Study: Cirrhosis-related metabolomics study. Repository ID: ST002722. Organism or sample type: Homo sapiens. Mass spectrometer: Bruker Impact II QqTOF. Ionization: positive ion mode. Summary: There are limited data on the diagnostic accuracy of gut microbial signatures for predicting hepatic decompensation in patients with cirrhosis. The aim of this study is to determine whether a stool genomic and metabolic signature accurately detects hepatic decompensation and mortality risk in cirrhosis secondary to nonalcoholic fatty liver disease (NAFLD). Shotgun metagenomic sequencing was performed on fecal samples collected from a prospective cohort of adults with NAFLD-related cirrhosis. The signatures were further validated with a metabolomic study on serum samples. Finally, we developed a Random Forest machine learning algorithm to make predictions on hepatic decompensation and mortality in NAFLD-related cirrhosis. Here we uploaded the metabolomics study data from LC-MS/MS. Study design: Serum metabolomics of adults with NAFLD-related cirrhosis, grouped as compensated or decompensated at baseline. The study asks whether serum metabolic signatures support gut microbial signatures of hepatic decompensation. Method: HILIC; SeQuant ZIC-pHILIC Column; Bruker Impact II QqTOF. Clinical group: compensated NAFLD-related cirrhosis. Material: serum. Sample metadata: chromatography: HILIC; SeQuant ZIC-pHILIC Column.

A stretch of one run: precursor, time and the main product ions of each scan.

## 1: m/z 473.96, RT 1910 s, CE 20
<pre>
464.97  52
473.96  100
</pre>

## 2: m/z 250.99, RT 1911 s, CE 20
<pre>
196.97  64
223.98  100
241.99  87
250.99  30
</pre>

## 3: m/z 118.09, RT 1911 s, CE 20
<pre>
72.08  100
</pre>

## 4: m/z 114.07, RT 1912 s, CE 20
<pre>
70.07  68
114.07  100
</pre>

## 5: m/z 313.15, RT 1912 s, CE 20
<pre>
91.06  100
149.03  45
279.24  36
297.29  35
311.21  30
</pre>

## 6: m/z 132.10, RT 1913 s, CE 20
<pre>
86.10  100
</pre>

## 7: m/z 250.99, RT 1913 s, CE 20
<pre>
196.97  66
223.98  100
241.99  58
250.99  46
</pre>

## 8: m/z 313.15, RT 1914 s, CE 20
<pre>
91.06  100
149.03  34
279.24  27
297.29  36
311.21  25
</pre>

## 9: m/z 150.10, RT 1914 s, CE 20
<pre>
150.10  100
</pre>

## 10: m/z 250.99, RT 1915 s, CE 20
<pre>
196.97  60
223.98  98
241.99  100
250.99  63
</pre>

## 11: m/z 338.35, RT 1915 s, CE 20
<pre>
90.06  89
338.35  100
</pre>

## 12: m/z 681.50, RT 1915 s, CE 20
<pre>
607.40  26
663.46  100
664.47  65
665.47  15
</pre>

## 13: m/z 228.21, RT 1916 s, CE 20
<pre>
67.06  47
69.07  50
81.07  84
83.09  56
95.09  100
109.11  97
</pre>

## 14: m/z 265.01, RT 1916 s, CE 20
<pre>
98.99  20
223.98  83
241.99  51
250.99  100
251.99  30
</pre>

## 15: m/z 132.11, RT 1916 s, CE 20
<pre>
86.10  100
</pre>

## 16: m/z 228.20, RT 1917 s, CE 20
<pre>
81.07  37
95.09  100
109.11  67
</pre>

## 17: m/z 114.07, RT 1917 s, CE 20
<pre>
70.07  95
114.07  100
</pre>

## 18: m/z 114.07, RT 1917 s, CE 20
<pre>
70.07  100
114.07  86
</pre>

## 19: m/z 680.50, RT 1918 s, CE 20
<pre>
607.41  23
663.46  100
664.47  53
665.47  17
</pre>

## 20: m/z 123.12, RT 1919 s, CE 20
<pre>
122.10  100
</pre>

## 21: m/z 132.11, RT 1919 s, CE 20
<pre>
86.10  100
</pre>

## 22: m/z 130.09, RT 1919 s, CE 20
<pre>
86.10  100
</pre>

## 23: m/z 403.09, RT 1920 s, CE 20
<pre>
385.09  89
403.10  100
</pre>

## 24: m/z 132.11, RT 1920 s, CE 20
<pre>
86.10  100
</pre>

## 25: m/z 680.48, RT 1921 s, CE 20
<pre>
607.40  20
608.40  9
663.46  100
664.47  45
665.47  13
</pre>

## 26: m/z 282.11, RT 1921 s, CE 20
<pre>
282.11  100
</pre>

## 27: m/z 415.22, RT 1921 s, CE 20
<pre>
119.09  100
135.09  29
</pre>

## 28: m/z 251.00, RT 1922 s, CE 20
<pre>
196.97  67
223.98  100
241.99  74
250.99  47
</pre>

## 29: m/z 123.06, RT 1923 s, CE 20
<pre>
122.10  100
</pre>

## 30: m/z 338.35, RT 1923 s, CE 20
<pre>
90.06  100
338.35  82
</pre>

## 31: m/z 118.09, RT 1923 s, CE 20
<pre>
72.08  100
</pre>

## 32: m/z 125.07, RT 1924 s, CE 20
<pre>
125.08  100
</pre>

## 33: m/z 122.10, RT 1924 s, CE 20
<pre>
122.10  100
</pre>

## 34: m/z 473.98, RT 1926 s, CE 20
<pre>
473.97  100
</pre>

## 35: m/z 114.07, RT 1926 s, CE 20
<pre>
70.07  100
114.07  99
</pre>

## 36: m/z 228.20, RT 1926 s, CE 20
<pre>
67.06  52
81.07  100
95.09  65
109.11  65
</pre>

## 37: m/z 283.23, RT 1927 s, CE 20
<pre>
73.03  100
</pre>

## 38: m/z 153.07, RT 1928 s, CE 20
<pre>
95.06  100
</pre>

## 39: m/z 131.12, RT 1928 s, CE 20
<pre>
86.10  100
</pre>

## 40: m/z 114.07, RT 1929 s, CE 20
<pre>
70.07  80
114.07  100
</pre>
